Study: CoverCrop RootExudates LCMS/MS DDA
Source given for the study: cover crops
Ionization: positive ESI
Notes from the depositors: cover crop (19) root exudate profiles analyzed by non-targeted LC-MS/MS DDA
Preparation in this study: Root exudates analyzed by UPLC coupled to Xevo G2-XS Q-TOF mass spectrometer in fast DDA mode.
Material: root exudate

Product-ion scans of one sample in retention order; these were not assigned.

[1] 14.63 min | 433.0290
73.0467 5%, 73.0518 7%, 219.0297 11%, 326.9603 78%, 326.9757 100%, 327.9750 47%, 342.1718 7%, 398.9997 5%, 399.0130 6%, 400.9771 6%, 415.0386 45%, 416.0345 30%, 416.0604 17%, 423.8479 5%

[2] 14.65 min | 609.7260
148.9543 79%, 309.3103 91%, 335.0363 82%, 563.3632 61%, 591.1042 64%, 598.7901 100%

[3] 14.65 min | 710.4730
123.1135 16%, 219.0131 16%, 383.2283 20%, 536.5038 19%, 593.5443 16%, 625.4343 29%, 648.5378 17%, 666.4566 16%, 679.0025 33%, 710.4670 100%

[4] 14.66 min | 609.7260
201.0220 50%, 257.2612 38%, 291.1165 42%, 310.3180 56%, 491.0055 46%, 491.2725 63%, 524.3116 81%, 536.8309 100%, 541.4293 48%

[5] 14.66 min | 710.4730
161.0176 30%, 177.1177 31%, 265.0899 62%, 291.2401 100%, 301.2847 31%, 333.2019 41%, 341.0676 33%, 379.7289 62%, 399.3038 30%, 437.2731 56%, 663.7803 36%, 679.2356 54%, 697.8951 41%

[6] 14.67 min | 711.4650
277.0541 4%, 394.9634 5%, 430.2952 6%, 467.3160 21%, 630.9279 7%, 670.4224 6%, 670.5511 4%, 711.4743 100%

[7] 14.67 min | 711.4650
169.1959 100%, 379.1309 51%, 447.2956 56%, 504.8005 87%, 624.9124 46%, 673.0906 62%, 674.4860 56%, 677.4733 87%

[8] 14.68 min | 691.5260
169.0488 5%, 252.1631 5%, 380.2502 6%, 414.4332 5%, 421.2297 4%, 505.3249 4%, 526.4713 4%, 545.4500 10%, 546.4550 6%, 554.8617 5%, 612.4014 6%, 612.9296 8%, 663.4064 5%, 691.5159 100%

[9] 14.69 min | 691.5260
57.0382 6%, 148.0608 4%, 299.1868 6%, 322.2102 10%, 435.2694 6%, 440.8788 12%, 463.2985 4%, 523.1647 6%, 545.4740 33%, 570.3872 10%, 613.4435 20%, 691.5167 100%

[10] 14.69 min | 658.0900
133.0882 6%, 372.2285 5%, 576.9880 7%, 651.4504 8%, 658.0985 100%

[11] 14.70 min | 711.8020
73.0275 76%, 529.3469 100%, 564.3701 92%, 620.3044 80%, 620.3591 80%, 666.4863 88%

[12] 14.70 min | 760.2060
223.0612 35%, 281.0552 38%, 282.0502 49%, 341.0339 51%, 343.0170 35%, 355.0624 62%, 355.0757 88%, 356.0898 39%, 371.0974 100%, 371.1181 47%, 372.1030 32%, 429.0797 32%, 431.0798 61%, 505.1071 53%

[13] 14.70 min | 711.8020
137.0649 3%, 283.2982 3%, 359.7052 7%, 411.2917 4%, 428.1546 3%, 497.0924 3%, 676.4555 3%, 684.4822 9%, 687.0991 8%, 689.6417 6%, 694.4337 3%, 711.8118 100%

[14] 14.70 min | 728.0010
97.0744 7%, 183.2227 12%, 263.1819 7%, 317.1949 7%, 355.1393 8%, 374.3183 11%, 375.3035 13%, 423.0951 9%, 428.7289 5%, 567.4569 7%, 636.8449 5%, 686.9885 6%, 728.0078 100%

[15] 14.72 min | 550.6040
111.1139 35%, 153.1341 35%, 161.0998 37%, 226.1260 45%, 254.2496 100%, 263.0517 35%, 298.3525 51%, 323.3238 47%, 459.2060 47%, 467.3168 61%, 510.2051 39%, 515.4932 47%

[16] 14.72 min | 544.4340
106.9651 42%, 150.9967 46%, 249.1571 44%, 259.1021 100%, 377.2704 49%, 385.1966 58%, 503.9310 95%

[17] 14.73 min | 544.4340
232.1069 72%, 285.1958 100%, 375.2153 90%, 377.2327 97%, 403.2267 83%, 417.2348 66%, 436.2983 69%, 462.9914 97%, 483.3096 62%, 489.6878 66%

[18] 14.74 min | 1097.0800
559.5150 100%, 560.5267 80%, 561.4970 5%, 561.5237 16%, 561.5372 7%, 902.6081 5%, 969.9044 5%, 1056.9978 4%

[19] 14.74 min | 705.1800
150.0989 24%, 168.0705 42%, 183.0668 18%, 278.9549 24%, 345.0301 15%, 429.1169 18%, 451.1152 17%, 477.3423 22%, 480.3201 15%, 482.3970 15%, 604.9141 24%, 661.1595 18%, 693.3531 17%, 705.1740 100%

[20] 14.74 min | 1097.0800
559.5150 61%, 559.5414 14%, 560.5204 100%, 561.5079 5%, 561.5263 11%, 1051.6555 4%

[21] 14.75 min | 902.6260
331.2323 5%, 367.2214 3%, 479.8629 2%, 488.7863 2%, 559.5239 4%, 589.7936 2%, 661.0135 3%, 674.7509 6%, 701.4011 3%, 702.5597 2%, 801.4513 4%, 835.6614 2%, 886.5611 2%, 902.6204 100%

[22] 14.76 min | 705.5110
64.9801 16%, 107.9679 17%, 305.1909 18%, 330.0098 21%, 381.2328 24%, 511.8428 22%, 555.3412 100%, 555.3630 17%, 587.3959 28%, 608.3687 17%, 630.0971 18%, 664.4804 42%, 692.0585 18%, 693.5987 16%

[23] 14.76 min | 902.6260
115.0759 3%, 277.0428 2%, 670.4387 3%, 709.8915 2%, 744.6009 2%, 772.5610 2%, 788.9936 2%, 844.0695 2%, 849.0576 2%, 902.6306 100%

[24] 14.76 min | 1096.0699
559.5214 100%, 560.5189 11%, 560.5389 12%

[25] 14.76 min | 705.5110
143.0881 40%, 268.1801 53%, 371.2090 49%, 439.2953 100%, 521.6221 29%, 574.9575 27%, 607.3959 40%, 624.9745 22%, 633.9172 21%, 663.4566 27%, 663.5876 25%, 664.4239 22%, 684.1985 22%, 684.4897 54%

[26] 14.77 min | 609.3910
107.9662 51%, 117.9662 81%, 229.1483 54%, 233.9277 51%, 294.1889 51%, 356.0684 49%, 439.7878 54%, 447.2571 62%, 466.8074 54%, 483.2422 57%, 493.6007 100%, 510.4276 49%, 527.8509 51%, 592.3261 68%

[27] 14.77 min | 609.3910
74.0944 71%, 281.2965 79%, 287.2585 75%, 310.3077 68%, 329.3513 100%, 338.3379 100%, 355.0667 75%, 372.1418 64%, 445.1227 100%, 456.3647 79%, 550.6890 64%, 576.9499 82%

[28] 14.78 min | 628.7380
89.0636 15%, 133.0867 27%, 290.1776 23%, 373.0975 14%, 396.1455 14%, 415.2553 75%, 582.3523 14%, 588.4557 20%, 609.7449 15%, 628.7462 100%

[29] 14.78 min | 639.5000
259.2559 52%, 283.2710 48%, 311.3060 57%, 343.1452 45%, 468.0491 43%, 479.0640 43%, 537.3504 100%, 634.4179 67%

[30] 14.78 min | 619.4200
101.0705 67%, 329.1749 55%, 383.1230 55%, 461.4590 100%, 465.0101 58%, 511.3401 55%

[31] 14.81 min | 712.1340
277.9248 75%, 305.1909 38%, 378.7356 100%, 674.5129 38%, 700.2781 38%

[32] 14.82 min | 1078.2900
283.0506 50%, 411.0812 55%, 564.8203 60%, 692.1456 100%, 872.0974 48%, 1037.1002 50%, 1056.6700 45%

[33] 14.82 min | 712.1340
289.0618 7%, 398.1967 16%, 487.3300 9%, 525.3497 7%, 544.2897 8%, 559.3907 5%, 565.3560 6%, 613.5696 6%, 631.9653 8%, 669.1208 7%, 669.9796 6%, 699.2453 9%, 712.1400 100%

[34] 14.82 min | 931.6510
311.2924 10%, 485.4547 8%, 496.3503 11%, 522.2948 13%, 574.9520 8%, 764.2906 10%, 885.7601 9%, 890.9483 11%, 931.6421 100%

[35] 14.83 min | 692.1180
95.0900 21%, 186.1615 26%, 239.1738 64%, 255.2345 27%, 309.1803 31%, 419.3130 23%, 420.3366 31%, 529.4236 20%, 609.9887 22%, 685.0860 20%, 692.1166 100%

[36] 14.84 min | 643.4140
133.0868 46%, 134.0800 66%, 232.0618 54%, 273.0052 56%, 325.1793 66%, 406.2924 44%, 419.0406 44%, 459.2719 51%, 459.2979 100%, 531.2283 76%, 587.3173 95%, 609.2821 44%

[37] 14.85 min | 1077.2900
223.0485 38%, 289.1700 46%, 356.0679 54%, 357.0600 37%, 372.1076 38%, 373.1028 44%, 429.0807 44%, 503.1121 40%, 611.4796 58%, 782.9447 60%, 841.9789 46%, 1032.7151 58%, 1056.8251 100%, 1057.1133 35%

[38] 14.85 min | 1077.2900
357.0709 48%, 372.2425 57%, 382.4057 48%, 433.0829 64%, 739.0018 50%, 820.5184 60%, 860.5289 45%, 964.5064 48%, 975.8692 100%, 1019.4656 43%, 1023.1407 69%

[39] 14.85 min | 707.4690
181.7887 25%, 278.2870 15%, 352.3239 19%, 508.0435 18%, 541.1051 17%, 559.8818 17%, 564.3797 17%, 607.3891 100%, 661.4173 17%, 663.4620 68%, 665.2027 19%

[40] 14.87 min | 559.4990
163.0723 51%, 275.1577 44%, 411.6856 100%, 413.1989 42%, 417.2250 40%, 543.9460 53%

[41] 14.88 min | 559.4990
259.9318 40%, 271.0470 53%, 273.0975 40%, 333.2310 43%, 443.1864 60%, 449.3052 43%, 474.7488 60%, 513.5028 70%, 519.4389 100%

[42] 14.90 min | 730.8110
325.1719 19%, 448.1777 11%, 547.3393 14%, 563.3120 11%, 730.8090 100%

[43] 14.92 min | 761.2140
260.9420 29%, 281.0366 32%, 281.0570 100%, 282.0518 48%, 283.0478 89%, 283.0570 42%, 355.0669 26%, 356.0748 28%, 357.0767 39%, 431.0891 77%, 432.0965 39%, 505.1241 35%, 506.1080 68%, 507.1013 36%

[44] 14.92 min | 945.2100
245.9976 6%, 622.4217 5%, 744.6645 5%, 907.8342 4%, 945.2049 100%

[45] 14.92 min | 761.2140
281.0556 43%, 282.0482 25%, 283.0409 18%, 283.0542 100%, 284.0590 29%, 341.0218 21%, 355.0738 22%, 356.0810 35%, 358.0699 20%, 417.0399 21%, 431.0922 61%, 432.0927 41%, 505.1049 28%, 506.1125 28%

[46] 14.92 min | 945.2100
425.2507 15%, 447.2953 4%, 491.7135 4%, 628.8646 4%, 805.2631 4%, 861.6755 8%, 899.7900 4%, 904.9370 3%, 930.7600 3%, 945.2012 100%

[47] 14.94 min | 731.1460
173.1188 95%, 312.2630 86%, 493.8526 100%, 630.3277 95%, 669.9070 90%, 690.9926 95%

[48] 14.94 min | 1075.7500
374.1229 6%, 446.1429 4%, 506.1914 5%, 515.7676 7%, 801.7894 5%, 857.8237 4%, 858.5233 4%, 1041.2687 5%, 1049.0505 4%, 1075.7363 100%

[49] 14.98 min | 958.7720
215.1425 4%, 659.5161 10%, 755.8383 4%, 860.1640 5%, 958.7722 100%

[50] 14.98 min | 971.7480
86.9863 8%, 181.0833 8%, 491.1050 8%, 505.0330 8%, 598.8862 14%, 735.7502 8%, 971.7393 100%

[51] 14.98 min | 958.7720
301.0821 11%, 587.6044 6%, 633.1025 10%, 658.5889 5%, 697.2863 7%, 730.6046 6%, 802.9014 8%, 816.5844 5%, 818.6531 5%, 874.6605 5%, 875.5032 6%, 879.7327 6%, 918.9025 6%, 958.7631 100%

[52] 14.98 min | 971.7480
698.4194 5%, 804.5419 5%, 954.3780 5%, 971.7383 100%

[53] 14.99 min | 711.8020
156.1060 51%, 206.8985 74%, 339.1928 79%, 371.7431 49%, 377.0851 53%, 385.1720 49%, 560.2103 42%, 587.1115 42%, 603.3701 91%, 607.3943 65%, 612.3936 42%, 639.5524 46%, 684.1535 100%

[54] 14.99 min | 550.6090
64.9807 55%, 295.2872 70%, 532.9922 100%

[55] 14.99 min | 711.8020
337.8800 7%, 387.0643 8%, 495.3230 10%, 502.4093 12%, 533.2257 10%, 544.2747 7%, 632.3901 9%, 669.9739 6%, 684.8360 7%, 711.8091 100%

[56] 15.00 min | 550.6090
191.9829 95%, 206.0982 91%, 298.3297 100%, 308.1084 95%

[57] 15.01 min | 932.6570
97.1004 81%, 198.2319 53%, 253.2800 61%, 578.9244 61%, 613.0129 64%, 617.5187 56%, 645.9124 58%, 755.6234 56%, 815.5831 56%, 879.6915 100%, 886.7145 56%

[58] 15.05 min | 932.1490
504.3402 5%, 524.3369 4%, 543.5580 4%, 879.7206 3%, 932.1512 100%

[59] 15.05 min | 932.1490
113.1074 3%, 317.0876 2%, 394.0957 2%, 779.9138 4%, 780.8472 2%, 790.1704 4%, 869.7454 4%, 897.8394 2%, 932.1397 100%

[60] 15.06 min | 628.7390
371.2216 54%, 415.2477 100%, 457.2979 51%, 485.5238 63%, 504.4585 80%, 548.8154 80%, 569.2960 51%, 582.3977 68%, 584.3223 59%, 588.5255 56%, 609.0501 61%, 609.1469 54%, 610.4968 59%, 621.7891 71%

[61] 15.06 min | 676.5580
175.1328 41%, 226.9561 63%, 301.0085 32%, 311.2901 29%, 398.3662 94%, 406.2189 38%, 495.9488 32%, 517.3493 100%, 517.9371 40%, 553.9246 49%, 643.7304 33%, 663.3475 29%, 664.7034 38%

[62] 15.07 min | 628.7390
89.0614 100%, 133.0742 93%, 156.9839 83%, 240.9491 67%, 397.4635 77%, 415.2325 60%, 415.2753 87%, 534.0540 67%, 546.9929 83%, 548.4304 67%, 587.2942 67%, 603.3654 100%

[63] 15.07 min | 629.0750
117.0891 52%, 193.1308 43%, 203.0670 59%, 217.0875 76%, 229.0065 45%, 323.9692 43%, 366.2384 50%, 371.2545 100%, 454.1096 64%, 538.3544 48%, 568.0161 55%, 583.2214 43%, 589.4373 43%, 599.6293 62%

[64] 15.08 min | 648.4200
228.2049 100%, 255.2339 72%, 256.1062 86%, 269.2532 56%, 283.2650 50%, 447.2028 72%, 489.1795 67%, 496.2807 50%, 531.5316 50%, 575.4768 56%, 595.8235 56%, 607.0392 56%, 628.7355 83%

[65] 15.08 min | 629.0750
291.1891 97%, 328.2341 87%, 353.0313 61%, 374.0513 100%, 506.3562 65%, 584.4574 58%, 588.4326 61%

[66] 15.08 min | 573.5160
254.0568 89%, 279.0864 86%, 359.4029 75%, 361.2126 68%, 372.2297 68%, 412.1281 64%, 533.4463 89%, 556.0347 100%

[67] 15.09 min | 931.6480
369.3775 5%, 477.2580 6%, 742.9346 5%, 931.6564 100%

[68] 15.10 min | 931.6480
186.1415 10%, 236.0814 6%, 428.4330 7%, 529.1191 6%, 707.4306 7%, 731.2153 7%, 761.8822 7%, 797.4362 8%, 800.7819 6%, 887.5803 13%, 902.6569 8%, 918.7905 16%, 931.6491 100%

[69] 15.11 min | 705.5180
85.0989 17%, 145.0580 18%, 449.2569 18%, 463.2955 18%, 540.8448 18%, 555.8843 23%, 559.4782 31%, 665.4421 15%, 690.2650 14%, 705.5089 100%

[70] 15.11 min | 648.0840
239.1448 82%, 241.2166 79%, 269.2488 64%, 450.1640 93%, 495.2703 86%, 544.9164 100%, 602.3943 71%

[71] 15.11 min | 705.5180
187.0522 56%, 273.1532 59%, 394.0687 44%, 463.3088 56%, 489.1940 68%, 517.9135 68%, 634.3997 44%, 659.3900 49%, 659.4568 76%, 664.4604 100%, 678.1071 49%

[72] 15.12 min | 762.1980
123.9477 55%, 281.0492 40%, 283.0420 96%, 285.0447 57%, 343.0146 46%, 343.0294 30%, 356.0690 36%, 357.0724 100%, 372.1077 45%, 430.0930 32%, 432.1143 39%, 503.1081 35%, 505.0960 36%, 677.4891 35%

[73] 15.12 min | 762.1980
221.0886 31%, 225.0776 49%, 267.9991 31%, 281.0513 100%, 299.0984 30%, 343.0103 31%, 355.0672 31%, 372.1118 65%, 430.0863 69%, 433.0899 64%, 506.1068 31%, 507.0985 63%, 642.4831 51%, 689.6634 43%

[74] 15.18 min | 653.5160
235.2017 100%, 344.0659 38%, 398.3638 62%, 571.9528 59%, 608.3768 34%

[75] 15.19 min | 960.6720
454.4282 8%, 641.9349 25%, 642.9227 13%, 648.4366 12%, 739.8892 8%, 849.8787 9%, 915.1227 8%, 920.9828 8%, 924.6025 9%, 960.6652 100%

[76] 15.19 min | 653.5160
133.0916 66%, 166.0591 43%, 283.2718 80%, 303.1327 43%, 311.2799 43%, 341.2708 73%, 370.3342 68%, 375.1475 37%, 450.2618 36%, 532.1738 46%, 533.3627 100%, 551.2884 36%, 608.3809 41%, 614.2348 34%

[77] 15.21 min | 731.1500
475.2733 100%, 475.3159 26%, 547.3043 26%, 561.8945 48%, 572.0816 29%, 584.4299 30%, 647.4543 28%, 686.2404 45%, 708.1256 59%

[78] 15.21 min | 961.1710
278.1518 11%, 290.8402 9%, 362.8995 11%, 582.9473 14%, 622.0535 9%, 670.3678 9%, 792.8755 11%, 919.1229 10%, 961.1681 100%

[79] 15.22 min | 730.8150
285.9320 8%, 667.5959 9%, 730.8204 100%

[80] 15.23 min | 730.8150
140.0593 6%, 245.9990 7%, 361.1486 6%, 392.3183 12%, 401.1609 6%, 406.2213 6%, 475.2835 8%, 511.9961 8%, 601.1537 8%, 648.9654 6%, 650.9874 8%, 726.0849 7%, 728.4815 7%, 730.8185 100%

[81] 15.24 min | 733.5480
133.0861 4%, 312.1559 5%, 463.3215 7%, 514.3289 5%, 545.6734 4%, 581.5643 5%, 605.4301 11%, 627.1509 10%, 629.9418 5%, 652.9341 4%, 685.3738 5%, 690.2547 4%, 733.5546 100%

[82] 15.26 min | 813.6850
169.0920 55%, 223.1151 100%, 278.2993 82%, 390.0878 91%, 449.3265 64%, 497.9069 76%, 516.0392 61%, 593.8654 58%, 687.5268 55%, 769.4936 55%, 786.8817 97%, 813.6857 64%

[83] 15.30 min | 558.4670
123.9377 52%, 209.0830 52%, 318.2566 100%, 347.1834 41%, 374.7672 41%, 425.1666 45%, 501.2235 43%

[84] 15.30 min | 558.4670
161.0142 20%, 250.1566 57%, 258.8916 20%, 268.8966 26%, 275.2166 52%, 283.1787 42%, 288.1092 100%, 391.3255 31%, 403.8243 41%, 408.4948 91%, 542.4763 22%

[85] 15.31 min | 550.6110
87.0471 100%, 245.1158 72%, 273.1337 54%, 299.1792 54%, 315.1944 62%, 321.1499 56%, 365.0708 72%, 382.1531 54%, 383.1872 46%, 399.8535 59%

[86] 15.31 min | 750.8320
244.0529 15%, 255.2378 19%, 258.2605 26%, 625.9223 18%, 676.2316 19%, 723.4385 19%, 750.8222 100%

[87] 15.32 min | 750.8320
173.1548 5%, 250.9074 7%, 283.2628 6%, 312.2572 6%, 353.2161 6%, 429.0745 9%, 431.2802 8%, 487.3283 12%, 535.9130 13%, 637.1765 7%, 750.8358 100%

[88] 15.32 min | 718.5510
168.0560 41%, 277.9215 45%, 301.0648 52%, 302.0461 45%, 441.2931 43%, 619.3742 66%, 696.7972 100%, 707.6537 41%, 718.5504 75%

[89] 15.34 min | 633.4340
303.1119 23%, 303.2639 23%, 311.0084 29%, 360.0181 35%, 388.9936 27%, 395.9767 32%, 551.9514 25%, 607.3685 100%

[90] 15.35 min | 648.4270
412.1859 2%, 437.2835 3%, 487.4258 5%, 496.0870 2%, 503.1243 3%, 548.4010 3%, 552.3226 2%, 561.1795 2%, 602.3323 3%, 627.4528 6%, 648.4365 100%

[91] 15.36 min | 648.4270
64.9840 46%, 303.1178 36%, 336.2202 34%, 343.9847 36%, 355.1020 34%, 371.1580 34%, 372.3673 44%, 373.8347 75%, 579.1397 100%, 586.4527 36%, 586.4911 37%, 607.4766 41%, 613.7255 41%, 632.2051 46%
